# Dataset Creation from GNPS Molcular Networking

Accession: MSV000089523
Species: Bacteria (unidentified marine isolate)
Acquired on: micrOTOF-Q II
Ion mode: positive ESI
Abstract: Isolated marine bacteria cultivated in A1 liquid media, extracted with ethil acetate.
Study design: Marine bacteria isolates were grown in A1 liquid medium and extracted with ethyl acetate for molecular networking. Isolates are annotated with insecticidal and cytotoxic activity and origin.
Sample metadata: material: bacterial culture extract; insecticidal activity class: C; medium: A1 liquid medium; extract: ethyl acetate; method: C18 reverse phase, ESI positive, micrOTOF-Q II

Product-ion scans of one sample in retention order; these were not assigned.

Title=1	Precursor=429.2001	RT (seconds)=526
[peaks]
279.133 [999]
147.090 [556]
119.047 [334]
151.075 [195]
91.048 [168]
280.137 [112]
137.056 [54]
148.088 [49]
427.190 [45]
282.124 [40]
427.318 [36]
410.144 [35]
120.066 [35]
269.083 [35]
411.151 [35]
295.137 [34]
95.045 [33]
297.162 [29]
//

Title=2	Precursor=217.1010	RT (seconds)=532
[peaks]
130.063 [999]
118.062 [575]
103.054 [552]
105.051 [142]
128.046 [138]
157.077 [121]
102.050 [115]
131.063 [104]
108.039 [101]
91.052 [96]
104.052 [77]
90.038 [74]
137.113 [60]
194.991 [60]
89.030 [56]
121.071 [56]
93.011 [54]
97.033 [54]
//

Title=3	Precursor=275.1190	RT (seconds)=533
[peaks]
275.120 [999]
107.050 [191]
273.142 [162]
116.050 [112]
257.121 [105]
106.030 [54]
96.058 [52]
153.053 [52]
119.051 [51]
117.050 [49]
154.057 [49]
118.063 [48]
129.067 [46]
250.172 [46]
259.012 [46]
121.063 [45]
123.058 [45]
136.041 [45]
//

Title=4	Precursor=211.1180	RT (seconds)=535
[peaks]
115.054 [999]
154.069 [628]
182.081 [366]
181.076 [343]
211.121 [308]
155.069 [240]
140.050 [235]
130.066 [198]
114.086 [140]
128.051 [127]
129.058 [120]
105.042 [103]
156.070 [101]
98.061 [95]
94.053 [92]
135.081 [87]
122.063 [77]
153.068 [76]
//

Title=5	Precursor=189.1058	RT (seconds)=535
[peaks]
120.045 [999]
104.051 [789]
92.025 [483]
133.048 [441]
93.052 [397]
137.041 [397]
119.042 [382]
96.071 [363]
115.050 [333]
129.063 [310]
128.055 [277]
91.051 [243]
138.010 [225]
130.056 [217]
102.042 [202]
106.061 [198]
118.044 [195]
125.064 [172]
//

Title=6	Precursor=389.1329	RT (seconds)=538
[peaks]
389.134 [999]
320.077 [473]
278.070 [109]
371.125 [77]
321.083 [61]
302.065 [58]
372.134 [54]
303.057 [52]
387.213 [40]
279.067 [38]
276.057 [32]
322.086 [30]
109.072 [28]
131.062 [22]
105.064 [21]
166.046 [21]
370.133 [20]
292.072 [19]
//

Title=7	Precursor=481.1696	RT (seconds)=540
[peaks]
481.176 [999]
108.082 [687]
479.213 [239]
109.075 [145]
421.138 [145]
96.077 [101]
332.070 [81]
395.152 [53]
438.160 [52]
315.076 [46]
409.141 [45]
422.153 [45]
314.062 [43]
289.092 [42]
359.117 [41]
363.135 [41]
333.078 [40]
464.153 [40]
//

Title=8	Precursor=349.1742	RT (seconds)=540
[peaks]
349.170 [999]
261.121 [633]
347.108 [215]
331.156 [104]
262.126 [85]
330.175 [73]
332.163 [69]
314.176 [54]
287.140 [47]
303.109 [42]
94.061 [41]
130.064 [37]
96.075 [36]
263.120 [34]
257.127 [34]
290.129 [34]
119.083 [33]
256.126 [32]
//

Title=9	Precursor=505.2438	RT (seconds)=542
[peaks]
505.241 [999]
373.201 [240]
503.187 [200]
346.112 [186]
297.144 [145]
340.079 [141]
356.101 [122]
348.115 [120]
358.090 [119]
299.064 [117]
374.103 [115]
310.086 [114]
317.079 [109]
487.254 [109]
264.125 [106]
263.108 [104]
277.073 [98]
291.054 [94]
//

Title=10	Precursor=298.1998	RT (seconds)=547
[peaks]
298.199 [999]
112.118 [192]
128.066 [96]
296.153 [78]
281.104 [75]
279.150 [59]
110.060 [55]
267.118 [49]
146.085 [35]
254.085 [30]
280.136 [29]
125.102 [24]
269.149 [24]
109.073 [22]
278.132 [21]
164.117 [20]
95.083 [19]
105.054 [19]
//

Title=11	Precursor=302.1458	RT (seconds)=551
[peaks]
284.137 [999]
302.142 [534]
285.137 [327]
130.061 [244]
300.140 [174]
132.041 [157]
106.066 [154]
286.115 [103]
282.131 [101]
268.094 [92]
109.083 [87]
157.092 [83]
264.111 [79]
283.122 [78]
257.137 [76]
94.060 [71]
256.163 [70]
122.027 [67]
//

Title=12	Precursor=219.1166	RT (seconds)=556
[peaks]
103.052 [999]
116.050 [854]
118.060 [854]
145.067 [412]
121.082 [360]
117.066 [314]
138.047 [308]
92.044 [302]
187.096 [302]
91.046 [279]
146.079 [279]
161.123 [279]
98.051 [267]
104.047 [267]
148.077 [261]
150.076 [261]
98.002 [226]
108.079 [226]
//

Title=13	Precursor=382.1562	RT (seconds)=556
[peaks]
169.071 [999]
356.086 [807]
365.130 [745]
296.078 [404]
367.111 [388]
380.186 [388]
350.119 [325]
341.122 [313]
380.087 [313]
364.138 [298]
366.134 [298]
279.118 [290]
363.140 [282]
144.077 [278]
339.187 [251]
306.129 [247]
319.109 [239]
297.065 [227]
//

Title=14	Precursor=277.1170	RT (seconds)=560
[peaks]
277.115 [999]
106.026 [85]
275.162 [58]
123.033 [42]
118.064 [41]
105.065 [37]
121.071 [36]
135.036 [30]
261.087 [29]
130.061 [24]
131.070 [24]
116.044 [23]
150.063 [22]
107.032 [21]
124.018 [21]
262.100 [21]
253.066 [20]
115.040 [19]
//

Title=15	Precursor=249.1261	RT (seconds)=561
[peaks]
249.123 [999]
123.028 [403]
122.021 [111]
120.040 [108]
107.018 [93]
151.027 [93]
124.032 [92]
152.034 [78]
136.040 [75]
192.057 [73]
119.035 [70]
106.011 [65]
104.049 [50]
108.030 [44]
91.039 [43]
146.054 [42]
135.046 [41]
163.056 [39]
//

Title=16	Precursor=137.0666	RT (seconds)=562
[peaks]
91.047 [999]
118.059 [235]
93.049 [182]
120.052 [155]
111.005 [102]
92.108 [80]
49.041 [27]
//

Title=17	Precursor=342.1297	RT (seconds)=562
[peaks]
342.131 [999]
103.051 [111]
340.203 [70]
115.053 [63]
282.116 [61]
323.183 [59]
322.188 [54]
326.130 [51]
308.249 [49]
136.075 [46]
106.071 [42]
324.140 [40]
298.196 [39]
307.045 [34]
149.061 [33]
310.094 [32]
306.024 [32]
307.137 [31]
//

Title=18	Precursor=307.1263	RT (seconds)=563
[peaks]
307.128 [999]
275.105 [337]
289.114 [142]
276.116 [67]
305.128 [48]
290.126 [39]
262.099 [25]
91.048 [18]
256.099 [15]
125.046 [15]
108.014 [14]
126.051 [14]
134.063 [14]
217.049 [14]
118.067 [14]
287.093 [14]
288.137 [14]
95.043 [13]
//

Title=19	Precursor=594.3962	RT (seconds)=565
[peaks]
594.396 [999]
592.383 [60]
130.066 [57]
284.133 [55]
98.095 [44]
312.133 [41]
349.169 [36]
308.123 [33]
592.201 [31]
311.092 [28]
261.127 [26]
350.191 [23]
319.081 [22]
310.096 [21]
314.130 [20]
384.048 [20]
273.141 [19]
591.375 [19]
//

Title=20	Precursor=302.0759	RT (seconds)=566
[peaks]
287.137 [999]
284.067 [273]
285.075 [49]
288.123 [37]
283.131 [32]
113.035 [30]
105.058 [25]
103.050 [24]
269.041 [23]
286.081 [21]
//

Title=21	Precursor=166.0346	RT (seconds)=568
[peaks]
97.009 [999]
105.062 [687]
125.003 [566]
104.046 [390]
109.050 [343]
108.038 [275]
98.010 [266]
97.075 [173]
91.058 [148]
149.109 [130]
122.055 [127]
126.003 [124]
94.054 [114]
107.084 [96]
136.015 [87]
108.909 [77]
126.070 [65]
//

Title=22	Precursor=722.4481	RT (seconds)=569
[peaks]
722.446 [999]
720.424 [334]
439.157 [41]
284.125 [39]
362.090 [34]
402.173 [31]
425.119 [30]
259.097 [29]
120.035 [28]
298.104 [27]
576.374 [27]
394.149 [25]
464.167 [25]
98.091 [25]
437.183 [25]
720.231 [24]
307.125 [24]
515.177 [24]
//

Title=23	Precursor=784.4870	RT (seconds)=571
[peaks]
784.488 [999]
767.464 [386]
768.468 [105]
353.214 [49]
309.188 [49]
133.079 [45]
769.463 [41]
441.270 [28]
327.182 [27]
661.410 [26]
285.073 [24]
421.281 [24]
319.064 [23]
371.223 [22]
708.687 [22]
409.194 [22]
767.657 [20]
270.129 [20]
//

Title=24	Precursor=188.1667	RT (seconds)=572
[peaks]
130.062 [999]
146.061 [767]
118.061 [711]
128.106 [424]
133.076 [360]
102.052 [352]
115.048 [352]
113.033 [288]
143.064 [280]
103.052 [232]
106.059 [184]
117.962 [144]
117.082 [136]
107.079 [120]
//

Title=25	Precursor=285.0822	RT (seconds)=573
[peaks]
270.065 [999]
130.065 [439]
123.029 [408]
120.044 [386]
267.110 [202]
271.064 [160]
272.058 [151]
268.114 [114]
103.052 [104]
283.147 [65]
254.046 [60]
105.067 [46]
128.046 [43]
140.052 [40]
94.065 [36]
121.024 [36]
142.059 [35]
95.037 [34]
//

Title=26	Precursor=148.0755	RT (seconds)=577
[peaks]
103.052 [999]
104.061 [190]
131.046 [185]
105.065 [75]
102.038 [36]
129.083 [34]
//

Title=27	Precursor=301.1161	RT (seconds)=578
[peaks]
269.087 [999]
283.136 [668]
284.151 [483]
272.174 [266]
299.177 [265]
270.094 [204]
121.073 [163]
285.090 [151]
258.131 [141]
95.080 [132]
282.154 [127]
93.057 [115]
130.063 [115]
105.060 [114]
101.016 [107]
120.045 [105]
135.045 [103]
140.055 [100]
//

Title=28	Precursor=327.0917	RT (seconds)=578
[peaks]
325.166 [999]
311.104 [814]
105.063 [797]
308.163 [687]
91.046 [647]
309.103 [601]
294.100 [589]
291.225 [549]
310.131 [520]
265.125 [508]
93.067 [479]
116.043 [450]
273.173 [410]
293.214 [393]
297.085 [375]
92.052 [364]
292.209 [341]
99.056 [329]
//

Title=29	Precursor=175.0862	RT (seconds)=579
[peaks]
100.042 [999]
115.039 [924]
130.061 [806]
145.076 [612]
101.028 [601]
132.074 [601]
146.088 [591]
129.087 [569]
131.061 [569]
91.043 [548]
113.025 [494]
148.094 [494]
103.050 [451]
105.039 [440]
92.038 [430]
94.042 [419]
118.066 [419]
116.057 [376]
//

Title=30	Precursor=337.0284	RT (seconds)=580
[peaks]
322.005 [999]
337.031 [997]
319.134 [486]
277.007 [424]
276.011 [370]
319.021 [245]
320.117 [157]
323.004 [152]
320.018 [139]
286.043 [131]
279.007 [127]
318.144 [118]
260.991 [109]
302.153 [108]
262.091 [98]
259.981 [84]
335.188 [84]
294.040 [83]
//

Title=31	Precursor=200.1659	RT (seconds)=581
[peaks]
105.067 [999]
123.112 [415]
91.045 [409]
107.072 [406]
100.068 [295]
121.101 [286]
103.053 [277]
157.089 [274]
95.075 [270]
98.053 [246]
115.054 [227]
128.063 [188]
89.035 [175]
119.083 [175]
139.106 [175]
126.038 [154]
130.066 [154]
104.047 [126]
//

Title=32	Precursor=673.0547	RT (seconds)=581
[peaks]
337.032 [999]
319.019 [576]
338.030 [287]
322.003 [186]
277.011 [154]
275.044 [132]
320.011 [81]
276.028 [74]
273.037 [64]
671.298 [59]
385.114 [57]
447.104 [53]
339.024 [52]
393.093 [52]
323.002 [51]
407.236 [50]
274.019 [50]
405.466 [49]
//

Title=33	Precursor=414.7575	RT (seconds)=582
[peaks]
413.195 [999]
98.090 [687]
412.321 [437]
395.138 [307]
412.175 [246]
275.111 [238]
97.067 [230]
120.047 [221]
122.056 [221]
368.155 [213]
342.067 [199]
398.282 [199]
382.162 [197]
130.063 [174]
137.174 [174]
267.111 [174]
295.116 [174]
396.187 [172]
//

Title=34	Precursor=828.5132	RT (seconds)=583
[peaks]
828.508 [999]
812.491 [339]
811.502 [178]
545.782 [144]
417.161 [137]
522.410 [137]
416.182 [135]
573.325 [130]
495.113 [125]
287.048 [122]
386.050 [122]
263.108 [120]
309.107 [118]
441.279 [115]
375.148 [113]
508.159 [108]
442.277 [106]
460.282 [101]
//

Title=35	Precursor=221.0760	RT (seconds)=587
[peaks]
139.055 [999]
140.048 [921]
116.045 [588]
115.059 [538]
120.049 [420]
91.050 [365]
113.034 [360]
173.068 [338]
192.068 [255]
108.043 [246]
105.043 [224]
119.074 [224]
99.043 [219]
146.079 [214]
148.072 [196]
118.091 [192]
89.024 [182]
178.080 [178]
//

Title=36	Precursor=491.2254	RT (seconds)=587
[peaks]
279.135 [999]
147.093 [300]
359.182 [109]
280.141 [107]
130.051 [76]
261.090 [74]
315.095 [72]
91.048 [71]
489.210 [62]
107.048 [60]
272.090 [60]
364.121 [59]
347.164 [58]
282.081 [50]
325.127 [46]
472.155 [44]
453.212 [43]
345.107 [42]
//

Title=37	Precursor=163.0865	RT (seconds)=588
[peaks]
105.074 [999]
135.087 [326]
120.118 [211]
125.068 [176]
115.041 [120]
104.044 [110]
106.056 [105]
115.124 [75]
//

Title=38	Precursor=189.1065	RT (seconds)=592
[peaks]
119.057 [999]
144.077 [881]
120.042 [774]
137.050 [646]
117.052 [617]
92.047 [500]
116.050 [480]
115.060 [460]
121.049 [450]
103.039 [441]
129.046 [431]
128.054 [421]
173.075 [421]
102.047 [382]
132.038 [362]
87.038 [353]
101.027 [343]
118.063 [323]
//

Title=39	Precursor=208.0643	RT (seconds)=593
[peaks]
103.050 [999]
107.048 [427]
104.047 [371]
120.075 [193]
89.026 [186]
129.048 [183]
119.062 [181]
105.041 [118]
94.028 [115]
106.002 [115]
178.058 [115]
93.046 [113]
95.056 [103]
145.036 [100]
163.143 [100]
166.045 [90]
92.056 [83]
146.073 [83]
//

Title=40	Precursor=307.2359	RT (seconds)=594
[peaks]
307.237 [999]
290.212 [199]
122.059 [171]
123.065 [72]
136.075 [61]
94.061 [44]
291.213 [44]
137.080 [18]
262.218 [16]
135.063 [9]
134.057 [9]
150.092 [9]
106.063 [8]
279.127 [6]
289.084 [6]
105.065 [5]
263.217 [5]
290.074 [5]
//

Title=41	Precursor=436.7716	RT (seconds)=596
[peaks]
421.147 [999]
435.196 [886]
303.171 [737]
422.166 [461]
278.122 [440]
156.068 [430]
401.135 [420]
419.088 [394]
418.136 [384]
375.129 [379]
337.093 [364]
434.201 [364]
331.168 [359]
271.102 [354]
103.051 [343]
376.174 [333]
133.083 [323]
272.101 [318]
//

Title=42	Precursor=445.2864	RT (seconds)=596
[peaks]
443.189 [999]
122.056 [663]
428.168 [577]
427.147 [547]
260.245 [462]
305.099 [447]
98.095 [387]
443.311 [387]
283.172 [382]
415.186 [367]
287.092 [326]
414.160 [326]
429.217 [326]
281.052 [306]
309.115 [306]
431.174 [286]
335.132 [276]
336.126 [276]
//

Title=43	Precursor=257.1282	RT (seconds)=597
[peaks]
129.045 [999]
155.056 [602]
120.042 [443]
130.040 [415]
115.059 [355]
128.047 [345]
118.070 [331]
183.058 [303]
105.071 [290]
108.099 [247]
110.051 [238]
91.047 [233]
104.062 [229]
255.144 [229]
167.096 [224]
140.048 [215]
95.001 [210]
98.059 [205]
//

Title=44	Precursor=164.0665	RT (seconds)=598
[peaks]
105.064 [999]
119.080 [330]
117.060 [285]
122.087 [255]
123.046 [245]
110.035 [225]
91.050 [210]
106.083 [210]
107.052 [155]
//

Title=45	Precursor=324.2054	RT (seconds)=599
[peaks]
324.205 [999]
306.098 [392]
307.154 [127]
105.065 [58]
305.122 [52]
308.194 [45]
322.181 [42]
103.047 [36]
121.059 [36]
265.124 [36]
107.045 [34]
309.151 [30]
273.187 [29]
278.134 [29]
150.069 [27]
279.103 [24]
131.062 [23]
279.212 [23]
//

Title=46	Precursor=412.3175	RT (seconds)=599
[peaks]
412.317 [999]
98.096 [135]
410.173 [65]
379.096 [42]
382.311 [35]
395.150 [30]
354.118 [29]
99.094 [29]
367.145 [29]
395.303 [28]
333.114 [28]
397.123 [27]
365.119 [27]
287.096 [26]
380.132 [26]
133.065 [25]
397.303 [25]
353.237 [24]
//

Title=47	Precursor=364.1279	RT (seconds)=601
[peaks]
364.130 [999]
273.083 [51]
362.203 [51]
289.079 [45]
318.171 [41]
120.068 [39]
288.068 [39]
346.106 [39]
347.163 [38]
320.152 [35]
261.091 [33]
121.080 [29]
281.098 [27]
324.111 [26]
316.062 [26]
317.113 [22]
256.122 [22]
325.141 [21]
//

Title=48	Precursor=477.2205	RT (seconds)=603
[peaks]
345.180 [999]
346.184 [218]
477.220 [199]
257.122 [46]
275.134 [30]
475.242 [22]
//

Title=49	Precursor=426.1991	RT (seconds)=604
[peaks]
294.158 [999]
426.194 [451]
295.158 [169]
408.161 [116]
407.179 [114]
120.036 [111]
130.064 [92]
424.170 [72]
106.066 [69]
409.102 [68]
348.151 [43]
100.074 [41]
390.173 [41]
107.072 [39]
276.132 [37]
409.203 [35]
339.092 [34]
131.057 [33]
//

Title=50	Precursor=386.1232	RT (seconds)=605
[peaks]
386.122 [999]
123.077 [819]
349.081 [126]
273.124 [94]
369.127 [94]
326.143 [91]
282.134 [89]
325.143 [89]
343.105 [89]
384.181 [87]
353.192 [85]
288.166 [76]
368.121 [70]
257.159 [69]
319.074 [68]
336.081 [66]
341.153 [64]
360.206 [63]
//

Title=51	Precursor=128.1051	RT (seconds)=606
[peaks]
99.062 [999]
100.367 [252]
98.061 [212]
97.969 [79]
//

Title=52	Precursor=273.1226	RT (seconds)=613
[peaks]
273.123 [999]
254.088 [571]
255.087 [261]
91.047 [213]
257.106 [210]
105.059 [186]
108.079 [151]
103.052 [118]
108.021 [117]
163.022 [113]
256.108 [111]
150.017 [104]
110.068 [100]
258.082 [91]
271.171 [91]
124.075 [89]
168.065 [89]
117.061 [86]
//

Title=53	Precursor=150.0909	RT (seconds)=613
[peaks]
109.047 [999]
119.070 [819]
106.024 [369]
107.092 [351]
104.067 [333]
91.035 [315]
93.956 [162]
//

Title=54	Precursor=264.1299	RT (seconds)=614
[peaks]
264.128 [999]
91.054 [187]
115.053 [108]
140.060 [90]
148.061 [84]
121.046 [65]
108.041 [57]
134.064 [46]
147.018 [45]
107.042 [44]
96.040 [44]
248.077 [44]
123.041 [43]
128.109 [43]
100.070 [42]
133.054 [42]
164.006 [42]
112.007 [39]
//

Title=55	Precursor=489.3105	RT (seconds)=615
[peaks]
133.078 [999]
291.137 [651]
327.125 [594]
273.123 [588]
431.237 [582]
276.111 [575]
487.190 [569]
359.195 [518]
353.200 [500]
473.202 [462]
267.073 [449]
323.112 [436]
347.128 [436]
288.085 [411]
427.202 [386]
264.103 [373]
460.785 [373]
289.087 [367]
//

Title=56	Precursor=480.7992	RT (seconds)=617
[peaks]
108.079 [999]
479.225 [704]
346.174 [503]
325.128 [357]
347.195 [336]
273.119 [298]
465.189 [295]
464.194 [288]
478.240 [274]
334.103 [267]
118.068 [264]
263.072 [257]
353.094 [257]
105.060 [246]
351.172 [232]
329.106 [229]
345.172 [229]
289.106 [222]
//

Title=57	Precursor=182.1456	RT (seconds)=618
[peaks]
95.080 [999]
107.086 [991]
122.056 [852]
109.067 [844]
106.071 [666]
123.061 [619]
93.062 [542]
96.041 [534]
150.083 [426]
98.052 [403]
126.088 [364]
96.084 [356]
115.055 [356]
138.012 [349]
112.108 [318]
110.987 [310]
121.079 [302]
91.058 [287]
//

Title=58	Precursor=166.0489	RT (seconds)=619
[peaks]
105.070 [999]
106.070 [393]
103.049 [349]
120.083 [150]
108.078 [102]
104.044 [99]
148.037 [99]
102.041 [97]
125.072 [90]
107.095 [88]
114.103 [81]
115.071 [81]
97.005 [46]
106.995 [21]
//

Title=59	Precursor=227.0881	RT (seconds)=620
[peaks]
140.050 [999]
103.052 [571]
113.037 [265]
131.047 [229]
141.054 [198]
185.071 [183]
130.059 [180]
128.047 [120]
127.049 [102]
227.089 [95]
104.054 [76]
132.057 [71]
155.060 [71]
115.059 [56]
157.073 [56]
168.061 [54]
167.060 [54]
86.056 [53]
//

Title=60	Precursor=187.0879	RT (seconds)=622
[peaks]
120.042 [999]
187.087 [836]
91.052 [665]
119.043 [531]
103.049 [345]
118.054 [303]
117.054 [257]
104.048 [235]
115.055 [235]
105.069 [232]
89.035 [212]
116.053 [203]
121.040 [171]
107.054 [159]
159.088 [127]
93.046 [114]
143.052 [114]
92.048 [90]
//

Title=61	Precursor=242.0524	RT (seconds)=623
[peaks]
102.044 [999]
117.059 [900]
140.048 [900]
103.056 [890]
130.066 [870]
113.037 [761]
105.060 [613]
124.146 [603]
112.104 [564]
150.088 [544]
108.043 [534]
109.083 [514]
115.056 [514]
157.061 [475]
98.058 [445]
110.072 [445]
123.112 [425]
114.093 [415]
//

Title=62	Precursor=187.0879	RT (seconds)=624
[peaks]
187.087 [999]
91.051 [808]
104.050 [778]
119.048 [771]
120.041 [760]
117.056 [661]
115.051 [559]
118.046 [494]
159.096 [448]
107.053 [422]
105.057 [401]
116.049 [330]
103.049 [290]
128.103 [261]
89.038 [247]
102.033 [244]
92.050 [221]
129.042 [164]
//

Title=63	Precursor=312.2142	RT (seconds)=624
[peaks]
312.213 [999]
112.112 [212]
128.068 [65]
146.086 [22]
113.115 [21]
106.072 [15]
279.081 [12]
310.148 [11]
152.083 [9]
182.080 [9]
105.053 [9]
269.108 [9]
294.115 [8]
296.084 [8]
107.091 [8]
300.062 [8]
117.053 [8]
258.095 [7]
//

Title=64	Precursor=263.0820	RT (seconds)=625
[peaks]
165.067 [999]
105.059 [804]
115.062 [726]
91.051 [703]
190.066 [648]
117.054 [632]
201.101 [562]
261.141 [500]
103.060 [468]
116.046 [460]
114.036 [445]
124.058 [437]
113.031 [421]
89.035 [414]
110.053 [414]
153.045 [414]
90.041 [351]
123.058 [336]
//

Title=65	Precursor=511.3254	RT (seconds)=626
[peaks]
311.095 [999]
509.190 [302]
312.102 [271]
495.189 [177]
494.176 [174]
287.089 [169]
451.142 [156]
105.066 [154]
315.155 [147]
452.115 [142]
131.071 [133]
476.192 [122]
286.111 [117]
496.155 [117]
311.211 [115]
388.175 [112]
267.091 [106]
133.078 [105]
//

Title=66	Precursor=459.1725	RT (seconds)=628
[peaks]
279.135 [999]
147.092 [543]
280.130 [183]
457.192 [181]
439.169 [142]
456.356 [111]
440.173 [97]
457.357 [87]
441.171 [59]
281.135 [55]
290.139 [53]
314.075 [53]
425.138 [52]
307.109 [51]
442.277 [51]
443.237 [48]
268.086 [45]
272.162 [41]
//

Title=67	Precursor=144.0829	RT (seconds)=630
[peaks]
113.029 [999]
112.020 [843]
115.046 [333]
126.038 [283]
117.066 [262]
//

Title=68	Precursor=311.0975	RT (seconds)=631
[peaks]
311.101 [999]
112.110 [190]
105.069 [143]
293.154 [124]
295.083 [119]
309.151 [92]
132.043 [82]
292.163 [79]
277.106 [70]
121.095 [61]
128.074 [59]
294.153 [50]
113.113 [49]
109.092 [46]
108.079 [45]
110.058 [43]
257.153 [41]
259.177 [41]
//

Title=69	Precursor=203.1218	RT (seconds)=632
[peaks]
115.052 [999]
117.061 [737]
144.081 [698]
143.072 [301]
116.055 [274]
91.050 [123]
118.066 [106]
142.063 [104]
127.055 [96]
89.031 [84]
128.047 [83]
145.083 [81]
103.054 [62]
114.034 [53]
104.051 [34]
126.052 [27]
102.049 [26]
105.031 [26]
//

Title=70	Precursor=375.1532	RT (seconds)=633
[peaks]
333.145 [999]
334.146 [207]
273.123 [106]
375.155 [81]
108.081 [66]
315.134 [27]
274.127 [24]
122.092 [23]
//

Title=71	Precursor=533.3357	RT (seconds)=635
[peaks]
289.119 [999]
531.204 [398]
531.295 [372]
290.118 [327]
399.250 [284]
130.040 [279]
323.154 [229]
487.157 [198]
324.219 [191]
343.138 [186]
515.121 [174]
403.210 [172]
97.074 [165]
293.143 [162]
402.221 [162]
514.203 [162]
124.073 [157]
424.146 [155]
//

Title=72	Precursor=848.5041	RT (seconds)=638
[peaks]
561.395 [999]
560.393 [656]
562.398 [244]
563.401 [32]
//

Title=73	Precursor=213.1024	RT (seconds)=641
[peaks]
107.052 [999]
121.075 [832]
115.055 [621]
91.049 [262]
116.060 [180]
127.057 [145]
92.049 [140]
98.983 [100]
103.059 [92]
104.045 [88]
101.062 [87]
109.099 [80]
113.029 [79]
129.074 [79]
138.063 [77]
122.084 [75]
139.094 [74]
158.066 [72]
//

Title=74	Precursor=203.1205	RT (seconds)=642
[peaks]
120.043 [999]
104.043 [352]
116.049 [283]
203.118 [212]
92.028 [153]
131.059 [137]
161.072 [134]
119.039 [106]
105.050 [77]
89.035 [63]
117.047 [61]
132.071 [61]
137.044 [59]
144.043 [59]
118.051 [59]
121.053 [54]
160.060 [53]
134.060 [39]
//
